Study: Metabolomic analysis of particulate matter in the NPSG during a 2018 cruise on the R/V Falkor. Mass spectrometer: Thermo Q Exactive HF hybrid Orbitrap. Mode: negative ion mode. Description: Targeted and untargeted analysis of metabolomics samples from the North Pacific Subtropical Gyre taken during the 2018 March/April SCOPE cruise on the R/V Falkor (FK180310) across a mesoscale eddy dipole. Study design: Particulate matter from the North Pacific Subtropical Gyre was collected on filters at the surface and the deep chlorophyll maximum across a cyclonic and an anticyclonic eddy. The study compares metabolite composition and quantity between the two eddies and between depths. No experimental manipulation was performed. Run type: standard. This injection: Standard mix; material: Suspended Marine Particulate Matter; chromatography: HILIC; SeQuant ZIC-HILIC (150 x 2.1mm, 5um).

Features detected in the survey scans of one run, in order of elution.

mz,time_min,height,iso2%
116.933,19.70,1.6e5,-
60.979,19.72,1.7e5,-
60.870,19.73,5.0e5,-
159.067,19.76,5.0e5,-
174.974,19.76,1.6e5,-
61.010,19.76,1.2e5,-
76.969,19.76,1.0e5,-
160.062,19.78,8.5e4,-
60.967,19.79,4.1e5,-
117.045,19.79,8.6e4,-
61.017,19.81,5.1e5,-
198.078,19.81,3.3e5,-
225.089,19.81,1.9e5,-
203.093,19.81,1.8e5,-
193.073,19.81,1.6e5,-
115.029,19.81,1.4e5,-
226.073,19.81,1.3e5,-
230.967,19.83,8.1e4,-
60.869,19.84,5.0e5,-
60.967,19.84,3.8e5,-
61.027,19.86,2.7e5,-
142.040,19.86,1.7e5,-
237.089,19.86,1.5e5,-
277.918,19.86,1.5e5,-
156.056,19.86,1.3e5,-
166.054,19.86,1.0e5,-
122.071,19.86,9.2e4,-
76.003,19.89,1.6e5,-
141.030,19.89,1.3e5,-
94.040,19.89,8.7e4,-
175.062,19.90,7.5e5,-
160.051,19.90,4.6e5,-
93.008,19.90,4.2e5,-
180.957,19.90,4.1e5,-
133.040,19.90,3.7e5,-
188.057,19.90,2.5e5,-
110.024,19.90,2.0e5,-
141.965,19.90,1.9e5,-
217.073,19.90,1.7e5,-
166.957,19.90,1.5e5,-
203.057,19.90,1.4e5,-
174.078,19.90,1.3e5,-
84.027,19.90,1.1e5,-
126.030,19.90,9.7e4,-
268.919,19.92,1.0e5,-
248.922,19.95,1.9e5,-
61.005,19.95,1.4e5,-
94.992,19.95,9.1e4,-
142.962,19.96,1.8e5,-
89.023,19.96,1.3e5,-
257.922,19.96,1.3e5,-
94.004,19.98,2.7e5,-
67.029,19.98,2.2e5,-
84.019,19.98,2.0e5,-
173.977,19.98,1.2e5,-
256.911,19.98,1.1e5,-
322.919,19.98,1.1e5,-
219.088,19.98,1.0e5,-
166.061,19.99,4.0e5,-
152.046,19.99,3.6e5,-
202.073,19.99,3.2e5,-
135.019,19.99,1.9e5,-
112.039,19.99,1.8e5,-
142.040,19.99,1.6e5,-
151.062,19.99,1.6e5,-
176.046,19.99,1.5e5,-
241.084,19.99,1.1e5,-
188.954,19.99,9.7e4,-
130.040,20.01,7.4e5,-
159.067,20.01,7.2e5,-
133.051,20.01,6.8e5,-
171.067,20.01,6.6e5,-
157.051,20.01,6.6e5,-
93.008,20.01,5.3e5,-
90.009,20.01,4.9e5,-
147.067,20.01,4.6e5,-
186.078,20.01,4.4e5,-
146.035,20.01,3.6e5,-
144.056,20.01,3.2e5,-
172.062,20.01,3.1e5,-
173.046,20.01,2.9e5,-
201.078,20.01,2.8e5,-
216.089,20.01,2.8e5,-
116.024,20.01,2.6e5,-
89.013,20.01,2.1e5,-
200.057,20.01,1.7e5,-
159.030,20.01,1.6e5,-
196.062,20.01,1.4e5,-
119.060,20.01,1.4e5,-
149.054,20.01,1.2e5,-
243.100,20.01,1.1e5,-
259.095,20.01,1.0e5,-
165.041,20.01,9.7e4,-
185.046,20.01,9.4e4,-
255.100,20.02,1.6e5,-
213.089,20.02,1.2e5,-
264.922,20.02,1.1e5,-
200.912,20.02,9.3e4,-
158.008,20.02,8.6e4,-
156.942,20.04,3.0e5,-
